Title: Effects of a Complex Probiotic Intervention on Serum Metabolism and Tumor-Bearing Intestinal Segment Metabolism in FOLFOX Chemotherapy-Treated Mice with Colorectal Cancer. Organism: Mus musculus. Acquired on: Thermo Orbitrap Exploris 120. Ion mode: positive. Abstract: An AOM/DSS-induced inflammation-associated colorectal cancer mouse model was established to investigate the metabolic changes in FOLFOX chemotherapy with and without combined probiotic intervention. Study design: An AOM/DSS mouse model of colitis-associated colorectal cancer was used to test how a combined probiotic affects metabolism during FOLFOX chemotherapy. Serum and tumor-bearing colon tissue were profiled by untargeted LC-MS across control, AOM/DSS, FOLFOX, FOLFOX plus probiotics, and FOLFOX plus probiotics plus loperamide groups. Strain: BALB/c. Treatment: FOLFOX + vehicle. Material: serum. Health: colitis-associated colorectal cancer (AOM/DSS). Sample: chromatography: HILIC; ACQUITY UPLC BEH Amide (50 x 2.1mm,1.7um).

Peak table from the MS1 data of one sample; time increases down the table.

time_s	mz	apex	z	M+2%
157	235.201	1.5e5	-	-
157	358.036	1.4e5	-	-
157	271.096	1.3e5	-	-
157	319.153	1.1e5	-	-
157	232.103	9.4e4	-	-
157	250.038	9.2e4	-	-
157	353.100	7.9e4	-	-
157	226.091	7.6e4	-	-
157	233.089	7.0e4	-	-
157	615.487	4.5e4	-	-
158	140.068	2.2e6	1	-
158	136.124	6.1e5	1	-
158	155.010	5.2e5	-	-
158	248.043	2.0e5	-	-
158	418.085	1.3e5	-	-
158	229.086	1.0e5	-	-
158	458.347	1.0e5	-	-
158	258.074	7.3e4	-	-
158	500.276	6.7e4	-	-
158	148.133	6.4e4	-	-
158	527.435	5.8e4	-	-
158	134.114	5.5e4	-	-
158	515.190	5.0e4	-	-
159	230.242	1.4e6	1	-
159	242.100	5.2e5	1	-
159	202.107	4.1e5	-	-
159	167.048	3.3e5	-	-
159	247.201	3.1e5	-	-
159	192.065	9.0e4	-	-
159	1056.297	6.7e4	-	-
159	483.250	6.0e4	-	-
159	187.126	4.5e4	-	-
159	89.115	3.0e6	1	-
159	244.221	1.4e6	1	-
159	216.054	8.2e5	1	-
159	209.092	3.6e5	-	-
159	222.183	3.3e5	-	-
159	200.076	2.6e5	-	-
159	261.180	2.4e5	-	-
159	184.097	2.4e5	-	-
